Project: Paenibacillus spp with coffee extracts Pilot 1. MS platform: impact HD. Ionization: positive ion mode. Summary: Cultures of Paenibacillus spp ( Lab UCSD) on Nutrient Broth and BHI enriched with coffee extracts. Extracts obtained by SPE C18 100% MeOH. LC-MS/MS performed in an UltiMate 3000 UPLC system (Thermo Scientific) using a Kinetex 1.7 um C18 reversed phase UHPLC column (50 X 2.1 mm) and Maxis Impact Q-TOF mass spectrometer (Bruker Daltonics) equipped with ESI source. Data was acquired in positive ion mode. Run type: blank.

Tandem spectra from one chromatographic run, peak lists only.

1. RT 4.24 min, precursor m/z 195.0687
ms2 <- data.frame(mz = c(195.0685, 139.0443, 138.0417, 123.0164, 110.0436, 109.0116, 83.0292),
  intensity = c(23, 4, 100, 17, 28, 5, 9))

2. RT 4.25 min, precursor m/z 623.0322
ms2 <- data.frame(mz = c(623.0320, 558.0148, 541.0064, 540.0038, 477.9855, 475.9901, 457.9796, 455.9833, 415.9666, 413.9699, 395.9611, 393.9638, 351.9515, 331.9439, 290.9155, 289.9316, 287.9355, 269.9238),
  intensity = c(71, 31, 9, 100, 37, 22, 6, 21, 15, 16, 5, 22, 9, 14, 5, 8, 5, 5))

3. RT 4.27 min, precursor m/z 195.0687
ms2 <- data.frame(mz = c(195.0683, 154.0513, 139.0443, 138.0417, 123.0168, 110.0438, 109.0120, 98.0307, 83.0290, 69.0112),
  intensity = c(24, 2, 3, 100, 18, 28, 5, 2, 8, 2))

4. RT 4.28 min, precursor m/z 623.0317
ms2 <- data.frame(mz = c(623.0318, 558.0152, 541.0057, 540.0040, 477.9852, 475.9893, 457.9791, 455.9829, 415.9662, 413.9700, 393.9630, 373.9574, 351.9502, 333.9395, 331.9441, 329.9490, 290.9156, 289.9315),
  intensity = c(80, 32, 9, 100, 36, 22, 6, 19, 13, 14, 25, 5, 7, 5, 12, 5, 6, 8))

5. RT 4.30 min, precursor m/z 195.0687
ms2 <- data.frame(mz = c(195.0682, 139.0444, 138.0417, 123.0162, 110.0435, 109.0117, 83.0287),
  intensity = c(26, 5, 100, 18, 29, 4, 9))

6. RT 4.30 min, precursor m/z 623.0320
ms2 <- data.frame(mz = c(623.0314, 558.0150, 541.0071, 540.0035, 477.9855, 475.9890, 457.9783, 455.9832, 415.9665, 413.9697, 393.9636, 373.9551, 353.9469, 351.9513, 331.9431, 289.9308, 287.9352, 269.9235),
  intensity = c(80, 33, 7, 100, 38, 22, 7, 19, 14, 15, 24, 5, 6, 9, 12, 7, 5, 4))

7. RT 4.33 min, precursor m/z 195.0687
ms2 <- data.frame(mz = c(195.0683, 154.0489, 139.0439, 138.0416, 123.0165, 111.0281, 110.0434, 109.0116, 98.0306, 83.0292, 69.0111),
  intensity = c(26, 3, 5, 100, 19, 2, 29, 5, 2, 10, 2))

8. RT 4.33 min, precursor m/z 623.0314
ms2 <- data.frame(mz = c(623.0312, 558.0157, 541.0051, 540.0042, 477.9852, 475.9891, 457.9778, 455.9830, 415.9658, 413.9710, 393.9639, 351.9513, 333.9400, 331.9442, 329.9489, 290.9155, 289.9314, 269.9243),
  intensity = c(79, 34, 10, 100, 40, 24, 6, 21, 13, 16, 21, 9, 5, 14, 5, 5, 8, 5))

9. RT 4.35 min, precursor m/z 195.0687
ms2 <- data.frame(mz = c(195.0686, 154.0504, 139.0450, 138.0416, 123.0167, 110.0438, 109.0115, 98.0304, 83.0291),
  intensity = c(24, 2, 4, 100, 18, 30, 5, 3, 10))

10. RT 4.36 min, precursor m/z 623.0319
ms2 <- data.frame(mz = c(623.0317, 558.0145, 541.0068, 540.0037, 477.9849, 475.9895, 457.9784, 455.9828, 415.9659, 413.9701, 393.9633, 373.9561, 351.9520, 331.9437, 290.9150, 289.9306, 287.9348, 269.9224),
  intensity = c(79, 34, 10, 100, 40, 23, 6, 20, 14, 16, 24, 5, 7, 13, 5, 6, 6, 5))

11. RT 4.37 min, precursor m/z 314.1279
ms2 <- data.frame(mz = c(286.0959, 270.0904, 269.0862, 268.0832, 213.0929, 212.0898, 184.0918),
  intensity = c(7, 2, 14, 100, 3, 13, 8))

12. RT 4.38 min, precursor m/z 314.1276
ms2 <- data.frame(mz = c(286.0955, 270.0868, 269.0880, 268.0833, 213.0929, 212.0894, 184.0923),
  intensity = c(7, 3, 14, 100, 3, 13, 8))

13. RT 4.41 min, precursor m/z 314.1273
ms2 <- data.frame(mz = c(286.0935, 269.0856, 268.0830, 256.2529, 213.0957, 212.0892, 184.0922),
  intensity = c(7, 15, 100, 3, 2, 15, 6))

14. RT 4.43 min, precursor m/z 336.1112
ms2 <- data.frame(mz = c(336.1107, 310.0809, 309.0780, 308.0782, 274.9621, 195.0653, 134.9743, 124.0616, 116.9585, 110.0451, 98.9461),
  intensity = c(100, 1, 1, 11, 2, 1, 1, 1, 3, 3, 2))

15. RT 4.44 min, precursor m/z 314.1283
ms2 <- data.frame(mz = c(286.0913, 270.0915, 269.0866, 268.0831, 256.2465, 212.0888, 184.0912, 98.9462),
  intensity = c(6, 2, 16, 100, 4, 19, 11, 2))

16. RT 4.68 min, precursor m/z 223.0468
ms2 <- data.frame(mz = c(214.9690, 210.9949, 209.9941, 208.9938, 208.0145, 207.0140, 196.9568, 192.9785, 191.9799, 190.9814, 188.9986, 180.9607, 170.0154, 169.0138, 151.0013, 132.9893, 91.0278, 73.0137),
  intensity = c(4, 9, 9, 100, 11, 65, 7, 4, 5, 75, 4, 4, 4, 11, 6, 4, 4, 7))

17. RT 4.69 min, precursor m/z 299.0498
ms2 <- data.frame(mz = c(299.0495, 285.0139, 284.0172, 283.0175, 282.0389, 281.0379, 268.9829, 267.9865, 266.9853, 266.0046, 265.0049, 249.9758, 248.9733, 227.0084, 226.0289, 225.0260, 207.0142, 73.0136),
  intensity = c(67, 18, 15, 100, 8, 26, 15, 18, 88, 6, 43, 7, 26, 11, 10, 50, 15, 10))

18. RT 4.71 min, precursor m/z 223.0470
ms2 <- data.frame(mz = c(214.9687, 210.9917, 209.9941, 208.9936, 208.0148, 207.0143, 196.9557, 194.9766, 192.9802, 191.9816, 190.9815, 189.0025, 170.9923, 169.0128, 162.9474, 151.0009, 132.9899, 73.0136),
  intensity = c(4, 7, 13, 100, 7, 55, 7, 3, 5, 6, 66, 5, 3, 14, 3, 5, 3, 5))

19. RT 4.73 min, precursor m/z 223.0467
ms2 <- data.frame(mz = c(214.9683, 210.9905, 209.9935, 208.9940, 208.0171, 207.0142, 198.9745, 196.9560, 192.9772, 191.9813, 190.9813, 189.0025, 169.0137, 151.0000, 132.9882, 91.0269, 74.9927, 73.0132),
  intensity = c(4, 10, 14, 100, 4, 64, 3, 6, 5, 9, 63, 4, 7, 6, 4, 3, 3, 8))

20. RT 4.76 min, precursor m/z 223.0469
ms2 <- data.frame(mz = c(214.9736, 210.9912, 208.9934, 208.0134, 207.0145, 198.9355, 196.9565, 194.9778, 192.9799, 191.9807, 190.9815, 178.9428, 169.0128, 164.9659, 150.9996, 136.9843, 98.9466, 73.0138),
  intensity = c(4, 15, 100, 5, 55, 5, 5, 5, 5, 6, 63, 5, 10, 4, 10, 4, 7, 7))

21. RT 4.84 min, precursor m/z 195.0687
ms2 <- data.frame(mz = c(195.0683, 139.0448, 138.0417, 123.0164, 110.0433, 109.0120, 98.0300, 83.0290, 69.0111),
  intensity = c(24, 5, 100, 20, 31, 6, 2, 8, 3))

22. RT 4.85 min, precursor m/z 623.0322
ms2 <- data.frame(mz = c(623.0311, 558.0157, 541.0057, 540.0038, 477.9850, 475.9891, 457.9794, 455.9828, 415.9659, 413.9709, 395.9593, 393.9629, 373.9552, 351.9507, 331.9431, 290.9158, 289.9308, 125.9654),
  intensity = c(79, 33, 8, 100, 38, 25, 8, 19, 16, 15, 5, 28, 5, 10, 13, 5, 6, 5))

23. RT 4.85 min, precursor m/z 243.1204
ms2 <- data.frame(mz = c(243.1216, 154.0507, 153.0410, 152.9849, 139.9796, 134.9720, 124.0584, 120.0530, 116.9590, 102.9401, 98.9461, 98.0292),
  intensity = c(18, 13, 6, 4, 3, 19, 4, 10, 37, 5, 100, 4))

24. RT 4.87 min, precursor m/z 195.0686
ms2 <- data.frame(mz = c(195.0686, 154.0517, 139.0452, 138.0417, 123.0163, 110.0435, 109.0116, 98.0298, 83.0290),
  intensity = c(25, 3, 4, 100, 21, 31, 6, 2, 8))

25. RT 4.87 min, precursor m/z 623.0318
ms2 <- data.frame(mz = c(623.0308, 558.0145, 541.0071, 540.0038, 477.9849, 475.9898, 457.9785, 455.9819, 415.9660, 413.9715, 393.9643, 353.9470, 351.9512, 331.9442, 290.9143, 289.9297, 287.9349, 269.9247),
  intensity = c(76, 33, 9, 100, 36, 23, 6, 19, 14, 15, 23, 5, 10, 14, 5, 7, 5, 5))

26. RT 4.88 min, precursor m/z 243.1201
ms2 <- data.frame(mz = c(172.0894, 154.0493, 152.9862, 134.9710, 130.9778, 120.9490, 120.0566, 117.9621, 116.9587, 98.9462, 98.0291),
  intensity = c(3, 15, 5, 20, 4, 3, 5, 4, 37, 100, 4))

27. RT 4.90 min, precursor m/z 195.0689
ms2 <- data.frame(mz = c(195.0679, 139.0443, 138.0417, 123.0162, 110.0433, 109.0116, 83.0292, 70.0311, 69.0113),
  intensity = c(23, 4, 100, 18, 26, 4, 9, 2, 3))

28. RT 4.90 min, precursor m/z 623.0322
ms2 <- data.frame(mz = c(623.0312, 558.0157, 541.0058, 540.0038, 477.9851, 475.9900, 457.9775, 455.9828, 415.9668, 413.9709, 393.9633, 351.9507, 333.9404, 331.9450, 291.9265, 290.9165, 289.9320, 269.9225),
  intensity = c(76, 32, 10, 100, 39, 24, 7, 18, 13, 16, 23, 10, 5, 15, 5, 5, 7, 6))

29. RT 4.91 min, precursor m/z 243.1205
ms2 <- data.frame(mz = c(243.1219, 157.9901, 155.0564, 154.0518, 152.9850, 134.9729, 120.0545, 116.9585, 102.9406, 98.9461),
  intensity = c(6, 5, 4, 7, 12, 19, 14, 51, 4, 100))

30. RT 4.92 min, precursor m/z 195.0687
ms2 <- data.frame(mz = c(195.0684, 154.0503, 139.0442, 138.0418, 123.0167, 110.0434, 109.0119, 98.0303, 83.0293),
  intensity = c(28, 2, 3, 100, 16, 30, 5, 2, 8))

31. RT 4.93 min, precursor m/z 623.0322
ms2 <- data.frame(mz = c(623.0320, 558.0143, 541.0062, 540.0044, 477.9852, 475.9904, 457.9797, 455.9817, 415.9655, 413.9708, 393.9639, 351.9504, 331.9429, 290.9158, 289.9308, 287.9344, 269.9228, 125.9660),
  intensity = c(81, 34, 9, 100, 42, 21, 7, 19, 15, 16, 27, 9, 14, 6, 8, 6, 5, 6))

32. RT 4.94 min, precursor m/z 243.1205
ms2 <- data.frame(mz = c(158.9732, 154.0511, 152.9841, 139.9778, 134.9716, 124.0612, 120.0532, 116.9593, 98.9461, 93.0401, 91.0264),
  intensity = c(3, 7, 4, 4, 25, 3, 7, 35, 100, 4, 3))

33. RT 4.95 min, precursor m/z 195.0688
ms2 <- data.frame(mz = c(195.0688, 154.0504, 139.0450, 138.0418, 123.0169, 110.0432, 109.0117, 83.0292, 69.0109),
  intensity = c(23, 3, 4, 100, 17, 28, 4, 8, 2))

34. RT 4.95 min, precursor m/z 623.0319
ms2 <- data.frame(mz = c(623.0312, 558.0149, 541.0063, 540.0037, 477.9851, 475.9897, 457.9800, 455.9833, 415.9662, 413.9705, 393.9633, 373.9554, 351.9502, 331.9435, 290.9159, 289.9311, 287.9365, 269.9236),
  intensity = c(77, 29, 9, 100, 37, 21, 6, 20, 16, 16, 23, 5, 9, 14, 5, 7, 5, 5))

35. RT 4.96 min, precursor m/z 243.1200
ms2 <- data.frame(mz = c(176.0051, 172.9560, 154.0497, 153.0430, 134.9730, 124.0606, 120.0554, 116.9592, 98.9461),
  intensity = c(5, 4, 14, 5, 23, 5, 15, 33, 100))

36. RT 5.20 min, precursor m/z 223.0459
ms2 <- data.frame(mz = c(209.9940, 208.9947, 208.0151, 207.0126, 190.9812, 179.9412, 150.9980, 148.9990, 132.9848),
  intensity = c(22, 100, 17, 69, 69, 10, 11, 12, 13))

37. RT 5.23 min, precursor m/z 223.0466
ms2 <- data.frame(mz = c(214.9674, 210.9913, 209.9965, 208.9936, 207.0146, 196.9576, 194.9800, 192.9784, 191.9823, 190.9816, 189.0018, 169.0133, 167.0323, 162.9475, 154.9972, 151.0010, 132.9879, 73.0135),
  intensity = c(3, 10, 8, 100, 54, 5, 5, 8, 10, 60, 5, 11, 3, 3, 3, 7, 6, 6))

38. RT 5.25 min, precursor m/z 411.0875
ms2 <- data.frame(mz = c(411.0880, 409.1882, 301.0606, 233.0241, 227.0258, 226.0267, 225.0446, 225.0237, 223.0221, 182.9339, 176.0485, 132.9616, 104.9635, 98.9450),
  intensity = c(100, 9, 3, 3, 7, 4, 8, 6, 10, 4, 3, 2, 3, 3))

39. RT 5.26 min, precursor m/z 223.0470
ms2 <- data.frame(mz = c(210.9908, 209.9927, 208.9942, 208.0147, 207.0133, 198.9746, 196.9571, 192.9796, 191.9841, 190.9823, 188.9521, 180.9629, 170.9971, 169.0144, 162.9454, 151.0016, 132.9873, 73.0139),
  intensity = c(10, 12, 100, 13, 39, 3, 5, 6, 9, 67, 3, 3, 3, 9, 3, 8, 5, 6))

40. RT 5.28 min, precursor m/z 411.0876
ms2 <- data.frame(mz = c(411.0861, 409.1951, 227.0209, 225.0322, 182.9320),
  intensity = c(100, 9, 5, 8, 5))

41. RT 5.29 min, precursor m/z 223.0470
ms2 <- data.frame(mz = c(214.9694, 210.9915, 209.9927, 208.9934, 208.0154, 207.0145, 196.9563, 192.9805, 191.9846, 190.9819, 189.0025, 170.9898, 169.0122, 162.9491, 151.0001, 132.9869, 118.9735, 73.0164),
  intensity = c(4, 5, 9, 100, 5, 49, 10, 5, 8, 51, 4, 4, 11, 4, 8, 3, 3, 5))

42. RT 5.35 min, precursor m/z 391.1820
ms2 <- data.frame(mz = c(391.1845, 389.2576, 300.0491, 299.0484, 286.9918, 281.0413, 227.0230, 226.0284, 225.0261, 223.0463, 208.9915, 207.0137, 149.0220),
  intensity = c(11, 6, 6, 43, 5, 9, 19, 15, 100, 37, 8, 24, 7))

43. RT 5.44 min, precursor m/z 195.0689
ms2 <- data.frame(mz = c(195.0686, 154.0518, 139.0442, 138.0418, 123.0164, 110.0436, 109.0115, 98.0316, 83.0289, 69.0107),
  intensity = c(22, 3, 4, 100, 19, 29, 7, 3, 12, 2))

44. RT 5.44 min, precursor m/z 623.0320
ms2 <- data.frame(mz = c(623.0312, 558.0147, 541.0079, 540.0034, 477.9857, 475.9899, 457.9786, 455.9825, 415.9658, 413.9709, 393.9639, 373.9572, 353.9489, 351.9514, 331.9433, 290.9162, 289.9307, 269.9226),
  intensity = c(82, 33, 8, 100, 38, 25, 6, 22, 15, 17, 22, 6, 5, 10, 12, 6, 9, 5))

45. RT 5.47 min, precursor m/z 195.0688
ms2 <- data.frame(mz = c(195.0685, 154.0513, 139.0443, 138.0416, 123.0167, 110.0434, 109.0114, 83.0290, 81.0117, 69.0110),
  intensity = c(25, 3, 6, 100, 18, 28, 5, 7, 2, 2))

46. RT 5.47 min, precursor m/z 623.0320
ms2 <- data.frame(mz = c(623.0320, 558.0159, 541.0083, 540.0039, 477.9845, 475.9893, 457.9796, 455.9828, 415.9651, 413.9700, 393.9631, 353.9459, 351.9507, 331.9446, 291.9266, 289.9303, 287.9359, 125.9653),
  intensity = c(80, 33, 8, 100, 36, 23, 6, 21, 13, 15, 27, 5, 10, 14, 5, 9, 5, 5))

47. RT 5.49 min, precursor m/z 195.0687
ms2 <- data.frame(mz = c(195.0686, 154.0516, 139.0459, 138.0419, 123.0164, 110.0433, 109.0122, 98.0305, 83.0293, 70.0310, 69.0110),
  intensity = c(20, 3, 4, 100, 18, 29, 5, 3, 8, 3, 3))

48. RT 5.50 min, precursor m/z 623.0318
ms2 <- data.frame(mz = c(623.0317, 558.0135, 541.0054, 540.0036, 477.9854, 475.9898, 457.9784, 455.9833, 415.9660, 413.9706, 393.9640, 373.9551, 353.9465, 351.9514, 331.9441, 290.9157, 289.9311, 287.9352),
  intensity = c(77, 33, 10, 100, 39, 24, 7, 20, 13, 15, 27, 5, 5, 9, 16, 5, 7, 5))

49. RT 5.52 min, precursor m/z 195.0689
ms2 <- data.frame(mz = c(195.0686, 154.0506, 139.0439, 138.0419, 123.0158, 110.0435, 109.0113, 98.0309, 83.0290, 69.0110),
  intensity = c(19, 3, 4, 100, 19, 30, 5, 3, 8, 2))

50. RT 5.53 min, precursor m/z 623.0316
ms2 <- data.frame(mz = c(623.0319, 558.0151, 541.0070, 540.0040, 477.9847, 475.9905, 457.9774, 455.9826, 415.9671, 413.9705, 395.9621, 393.9640, 373.9559, 351.9529, 331.9441, 291.9261, 290.9159, 289.9312),
  intensity = c(78, 33, 9, 100, 38, 23, 6, 21, 13, 16, 6, 22, 5, 9, 16, 6, 5, 9))

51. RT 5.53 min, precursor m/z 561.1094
ms2 <- data.frame(mz = c(561.1077, 559.5112, 559.1231, 343.0114),
  intensity = c(100, 9, 14, 5))

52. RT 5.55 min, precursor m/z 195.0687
ms2 <- data.frame(mz = c(195.0683, 139.0447, 138.0417, 123.0166, 111.0283, 110.0437, 109.0120, 83.0287, 69.0110),
  intensity = c(25, 5, 100, 23, 3, 30, 6, 6, 3))

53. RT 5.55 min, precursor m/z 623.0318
ms2 <- data.frame(mz = c(623.0317, 558.0142, 541.0073, 540.0041, 477.9856, 475.9899, 457.9785, 455.9829, 415.9676, 413.9712, 393.9637, 351.9503, 333.9386, 331.9438, 329.9472, 291.9266, 289.9305, 287.9352),
  intensity = c(73, 31, 8, 100, 37, 21, 7, 20, 13, 15, 24, 10, 5, 12, 5, 5, 7, 5))

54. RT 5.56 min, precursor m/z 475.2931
ms2 <- data.frame(mz = c(473.3412, 365.1653, 364.1682, 363.1631, 308.1023, 307.0974, 269.0471, 254.9699, 253.0378, 252.0352, 251.0318, 195.0687, 186.9741, 172.9622, 147.0928, 104.9633),
  intensity = c(4, 3, 14, 60, 22, 100, 3, 3, 3, 17, 93, 3, 7, 2, 4, 4))

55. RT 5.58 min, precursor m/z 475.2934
ms2 <- data.frame(mz = c(473.3361, 419.2302, 364.1677, 363.1635, 308.1006, 307.0982, 252.0363, 251.0317, 195.0704, 186.9733, 176.0482, 172.9597, 104.9643, 90.9484),
  intensity = c(4, 3, 14, 51, 16, 74, 15, 100, 2, 4, 3, 3, 5, 2))

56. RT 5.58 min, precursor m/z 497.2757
ms2 <- data.frame(mz = c(497.2752, 442.2126, 441.2126, 385.1451, 195.0706),
  intensity = c(100, 11, 38, 4, 5))

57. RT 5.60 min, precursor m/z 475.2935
ms2 <- data.frame(mz = c(419.2321, 364.1671, 363.1632, 309.1023, 308.1028, 307.0981, 253.0374, 252.0355, 251.0321),
  intensity = c(3, 14, 55, 2, 17, 69, 2, 17, 100))

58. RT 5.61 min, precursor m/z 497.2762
ms2 <- data.frame(mz = c(497.2765, 442.2150, 441.2115, 385.1446, 214.9463, 208.9317, 186.9770, 104.9641),
  intensity = c(100, 17, 34, 4, 2, 2, 2, 6))

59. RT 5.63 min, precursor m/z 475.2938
ms2 <- data.frame(mz = c(365.1688, 364.1685, 363.1635, 308.1023, 307.0985, 269.0448, 253.0383, 252.0351, 251.0316, 147.0927, 104.9627),
  intensity = c(2, 15, 51, 15, 72, 3, 2, 18, 100, 3, 3))

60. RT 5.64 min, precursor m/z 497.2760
ms2 <- data.frame(mz = c(497.2755, 443.2233, 442.2158, 441.2117, 385.1490, 309.1114, 291.0977, 214.9513, 195.0699),
  intensity = c(100, 3, 12, 40, 2, 4, 3, 3, 3))

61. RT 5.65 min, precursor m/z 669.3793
ms2 <- data.frame(mz = c(521.2681, 520.2607, 519.2596, 419.2326, 364.1651, 363.1622, 307.0957, 251.0358, 197.1085, 196.0711, 195.0686, 138.0419),
  intensity = c(2, 8, 38, 3, 6, 18, 6, 3, 6, 13, 100, 5))

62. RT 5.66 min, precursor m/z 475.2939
ms2 <- data.frame(mz = c(419.2283, 364.1677, 363.1628, 308.1032, 307.0982, 269.0450, 253.0381, 252.0356, 251.0320, 195.0680, 186.9755, 172.9587, 147.0934, 128.9291, 104.9641),
  intensity = c(2, 17, 55, 15, 72, 3, 2, 19, 100, 3, 2, 3, 4, 2, 4))

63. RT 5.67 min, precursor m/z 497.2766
ms2 <- data.frame(mz = c(497.2744, 459.2253, 442.2146, 441.2147, 235.0352, 195.0778, 186.9761),
  intensity = c(100, 7, 20, 33, 5, 6, 5))

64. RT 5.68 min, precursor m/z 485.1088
ms2 <- data.frame(mz = c(485.1080, 357.0653, 303.0457, 301.0476, 300.0518, 299.0468, 283.0396, 282.0442, 281.0410, 228.0277, 227.0246, 225.0281, 223.0480, 195.0692, 186.9759, 182.9325, 172.9581, 104.9634),
  intensity = c(100, 1, 1, 6, 2, 3, 2, 1, 2, 2, 3, 4, 3, 1, 1, 1, 1, 2))

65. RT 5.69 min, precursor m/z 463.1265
ms2 <- data.frame(mz = c(355.0613, 301.0479, 300.0510, 299.0502, 285.9969, 284.9987, 283.0198, 282.0399, 281.0382, 266.9858, 227.0230, 226.0275, 225.0266, 224.0481, 223.0470, 207.0147, 167.0341, 149.0216),
  intensity = c(7, 16, 33, 100, 5, 15, 9, 10, 26, 6, 12, 22, 98, 13, 55, 19, 8, 6))

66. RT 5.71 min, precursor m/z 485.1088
ms2 <- data.frame(mz = c(485.1086, 357.0598, 302.0475, 301.0486, 300.0526, 299.0499, 285.0043, 283.0348, 251.0280, 227.0226, 226.0276, 225.0286, 224.0467, 223.0482, 209.0129, 207.0173, 104.9646, 73.0131),
  intensity = c(100, 1, 1, 4, 1, 2, 1, 2, 1, 2, 2, 2, 1, 2, 1, 1, 1, 1))

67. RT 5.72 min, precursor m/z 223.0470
ms2 <- data.frame(mz = c(214.9677, 210.9913, 209.9932, 208.9937, 208.0126, 207.0142, 196.9576, 194.9769, 192.9776, 191.9811, 190.9816, 180.9603, 169.0127, 164.9630, 151.0012, 149.0198, 132.9876, 73.0129),
  intensity = c(3, 6, 14, 100, 4, 62, 4, 4, 4, 6, 69, 4, 9, 3, 7, 2, 3, 5))

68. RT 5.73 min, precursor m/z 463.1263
ms2 <- data.frame(mz = c(355.0609, 301.0478, 300.0502, 299.0503, 284.9982, 283.0193, 282.0392, 281.0382, 266.9853, 227.0222, 226.0273, 225.0265, 224.0476, 223.0470, 208.0157, 207.0145, 167.0341, 149.0215),
  intensity = c(7, 16, 33, 99, 14, 11, 10, 29, 7, 12, 23, 100, 13, 53, 5, 19, 8, 7))

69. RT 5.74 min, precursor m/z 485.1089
ms2 <- data.frame(mz = c(485.1081, 302.0495, 301.0472, 300.0490, 299.0509, 286.9910, 283.0313, 282.0391, 281.0380, 261.0260, 252.0216, 251.0263, 227.0247, 226.0269, 225.0271, 224.0481, 223.0473, 207.0110),
  intensity = c(100, 2, 6, 2, 3, 1, 1, 1, 1, 1, 1, 2, 6, 2, 4, 1, 2, 1))

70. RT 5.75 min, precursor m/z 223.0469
ms2 <- data.frame(mz = c(214.9716, 210.9916, 209.9936, 208.9940, 208.0184, 207.0150, 196.9565, 192.9778, 191.9816, 190.9812, 178.9455, 170.9933, 169.0122, 164.9617, 151.0022, 136.9836, 132.9888, 73.0136),
  intensity = c(9, 11, 8, 100, 4, 62, 7, 5, 4, 80, 4, 3, 8, 3, 5, 4, 5, 6))

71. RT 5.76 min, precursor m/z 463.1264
ms2 <- data.frame(mz = c(355.0606, 301.0484, 300.0499, 299.0499, 284.9977, 283.0200, 282.0396, 281.0380, 266.9854, 227.0219, 226.0272, 225.0266, 224.0473, 223.0468, 208.0155, 207.0144, 167.0340, 149.0213),
  intensity = c(8, 15, 34, 98, 15, 10, 9, 29, 7, 12, 25, 100, 12, 53, 5, 20, 7, 7))

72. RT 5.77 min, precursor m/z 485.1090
ms2 <- data.frame(mz = c(485.1081, 305.0062, 302.0485, 301.0493, 300.0464, 299.0494, 284.0342, 283.0363, 281.0350, 254.9726, 252.0169, 227.0235, 226.0293, 225.0277, 224.0497, 223.0456, 186.9755, 104.9633),
  intensity = c(100, 1, 2, 7, 2, 3, 1, 2, 1, 1, 1, 3, 1, 4, 1, 2, 1, 2))

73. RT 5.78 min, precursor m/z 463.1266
ms2 <- data.frame(mz = c(355.0595, 301.0481, 300.0508, 299.0500, 284.9975, 283.0201, 282.0390, 281.0382, 266.9852, 227.0217, 226.0268, 225.0266, 224.0478, 223.0470, 208.0161, 207.0145, 167.0348, 149.0215),
  intensity = c(6, 16, 33, 98, 13, 10, 9, 25, 6, 14, 23, 100, 12, 47, 5, 19, 8, 5))

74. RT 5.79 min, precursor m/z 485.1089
ms2 <- data.frame(mz = c(485.1075, 303.0497, 301.0444, 300.0509, 283.0329, 186.9762, 104.9644),
  intensity = c(100, 5, 5, 8, 5, 6, 4))
